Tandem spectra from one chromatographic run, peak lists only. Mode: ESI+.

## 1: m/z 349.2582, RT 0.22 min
Ion m/z,Abund
56.9460,32
99.0881,11
119.1261,9
123.0850,11
147.1190,100
148.8710,24
164.9100,9
229.0560,90
230.9940,11
331.1001,17

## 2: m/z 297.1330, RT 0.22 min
Ion m/z,Abund
54.9450,32
57.0220,39
73.0191,31
73.9781,27
91.0001,23
99.0591,27
226.1091,60
227.1261,100
228.0470,89
281.9390,56

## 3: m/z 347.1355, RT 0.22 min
Ion m/z,Abund
56.9780,36
98.9960,28
100.1310,57
108.0420,39
109.0650,40
153.1840,20
223.7660,43
224.1100,100
291.1060,52
329.2590,57

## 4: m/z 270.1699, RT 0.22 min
Ion m/z,Abund
54.9210,28
55.9390,9
56.9831,20
69.0990,4
71.0120,12
80.8840,4
83.0670,5
99.0400,100
100.0710,61
158.1491,15

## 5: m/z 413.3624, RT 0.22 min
Ion m/z,Abund
70.9340,61
88.9770,45
110.9531,100
112.1280,49
142.0750,49
151.0661,54
211.2020,47
273.0731,70
302.1530,55
361.0910,53

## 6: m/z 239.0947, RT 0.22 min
Ion m/z,Abund
54.9281,46
56.9170,100
83.0860,42
95.0980,46
97.0380,78
105.0060,37
109.1050,36
153.0780,40
180.8640,35
222.9460,54

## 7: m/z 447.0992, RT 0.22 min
Ion m/z,Abund
56.9080,12
71.0791,17
85.0350,20
90.9741,13
99.0380,18
148.9081,100
166.9550,20
343.0340,10
359.0471,12
360.9561,47

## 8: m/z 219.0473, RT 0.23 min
Ion m/z,Abund
56.9631,4
73.0400,100
75.0301,4
95.0540,14
105.1180,6
137.0400,7
142.9030,4
161.0750,7
179.1460,6
207.0051,4

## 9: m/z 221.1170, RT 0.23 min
Ion m/z,Abund
73.0750,10
81.0670,3
91.0680,25
93.0340,13
95.0990,5
111.0880,3
121.0481,5
148.9451,100
177.0360,6
205.0780,3

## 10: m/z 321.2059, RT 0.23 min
Ion m/z,Abund
74.9670,12
94.9790,11
99.0291,100
120.9130,19
135.0980,13
170.9571,16
181.0371,14
227.0431,15
233.1470,18
303.1740,35

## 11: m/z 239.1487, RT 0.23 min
Ion m/z,Abund
44.9021,24
56.9880,15
73.0310,30
87.9940,16
90.9420,35
91.8951,15
105.0260,16
109.0710,17
158.1970,29
222.1190,100

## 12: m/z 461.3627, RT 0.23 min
Ion m/z,Abund
90.9901,40
149.0030,78
225.1460,77
225.9761,38
227.0410,100
238.9960,40
240.9370,56
297.0811,45
299.2600,45
301.1130,68

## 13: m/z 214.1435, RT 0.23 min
Ion m/z,Abund
57.0071,34
69.0100,20
70.0510,15
71.0171,13
88.0560,20
95.0291,100
140.9890,89
157.9161,38
186.0431,19
196.8880,11

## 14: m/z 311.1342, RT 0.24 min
Ion m/z,Abund
57.0460,6
83.0050,2
91.0180,15
97.0380,2
221.0990,77
225.0390,36
227.1440,3
238.0850,3
239.0500,100

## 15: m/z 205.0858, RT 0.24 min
Ion m/z,Abund
54.9350,75
88.0240,38
100.0850,77
114.9930,42
119.1241,60
125.0101,40
148.9630,87
149.9980,100
164.1320,38
187.9830,50

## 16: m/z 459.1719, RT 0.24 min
Ion m/z,Abund
73.0751,34
148.9620,82
166.9230,63
222.1301,45
225.0031,100
226.0070,94
239.0771,82
239.8970,38
299.1040,95
299.9960,73

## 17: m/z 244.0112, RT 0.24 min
Ion m/z,Abund
69.0061,52
73.0351,11
83.0410,16
97.0620,11
113.9431,10
115.1040,100
123.0980,11
146.9621,9
161.9460,36
217.8870,11

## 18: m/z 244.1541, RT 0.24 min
Ion m/z,Abund
54.9831,74
73.0441,20
83.0881,100
84.9061,9
112.0291,15
157.9571,13
159.9200,41
215.9790,17
226.1890,10
244.1541,16

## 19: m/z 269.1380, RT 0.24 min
Ion m/z,Abund
54.9971,37
55.9411,9
56.9630,37
71.0120,18
87.9681,10
89.1100,6
99.0690,100
100.1291,54
158.0590,17
235.0570,10

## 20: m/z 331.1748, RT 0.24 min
Ion m/z,Abund
54.9310,5
80.9520,4
90.9720,13
98.9781,100
107.9880,20
177.1250,8
215.0290,4
229.0090,10
256.9330,3
271.0091,10

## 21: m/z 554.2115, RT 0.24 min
Ion m/z,Abund
148.8761,34
223.0961,100
224.0910,35
225.0330,39
226.1610,34
227.0040,61
241.0670,95
297.1740,34
354.9090,34
355.2220,39

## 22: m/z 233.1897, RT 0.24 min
Ion m/z,Abund
56.9741,100
68.9540,38
107.0061,40
109.0360,35
135.1540,48
145.0791,40
163.0761,33
175.1441,38
187.1630,59
215.0820,86

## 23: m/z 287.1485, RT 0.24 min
Ion m/z,Abund
54.9701,28
69.0810,32
81.0641,20
95.0111,15
99.0201,100
121.0070,18
125.0351,19
161.0080,26
161.8740,27
269.0700,22

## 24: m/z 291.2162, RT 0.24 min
Ion m/z,Abund
57.0370,100
58.9700,38
68.9581,29
95.0340,29
105.1190,32
109.1140,42
120.9971,60
122.9780,33
179.1080,25
212.9990,34

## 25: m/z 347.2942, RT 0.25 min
Ion m/z,Abund
70.9560,19
91.0430,20
94.9110,33
100.0310,20
108.0830,39
129.0881,19
191.2360,26
224.0670,100
249.1781,26
291.1630,18

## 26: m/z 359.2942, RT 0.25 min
Ion m/z,Abund
54.9140,8
72.9870,3
98.9990,100
100.0500,41
226.1020,7
238.0210,3
269.1320,4
270.1031,18
324.8820,2
341.3870,4

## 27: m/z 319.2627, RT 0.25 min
Ion m/z,Abund
88.9960,59
97.0901,31
98.9010,100
109.0011,31
121.0170,61
135.0091,43
179.0851,30
225.2070,42
259.0421,36
301.1530,64

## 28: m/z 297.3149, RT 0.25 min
Ion m/z,Abund
54.9691,54
56.9690,50
83.0450,43
85.0690,36
86.9120,40
91.1021,38
96.9181,43
226.1370,81
227.0040,100
227.8740,98

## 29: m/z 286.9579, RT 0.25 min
Ion m/z,Abund
54.9620,17
64.9650,17
99.0510,100
124.9411,13
135.1750,12
186.9621,12
201.1341,14
227.1060,12
229.1700,18
271.1371,28

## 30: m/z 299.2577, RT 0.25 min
Ion m/z,Abund
54.9800,72
56.9400,44
99.0730,50
110.9671,50
113.0220,93
133.0900,44
241.9640,100
254.9350,42
255.2490,43
282.9771,68

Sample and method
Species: Homo sapiens
Acquired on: Orbitrap Eclipse
Material: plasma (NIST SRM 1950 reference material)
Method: MS/MS in quadrupole linear ion trap
Data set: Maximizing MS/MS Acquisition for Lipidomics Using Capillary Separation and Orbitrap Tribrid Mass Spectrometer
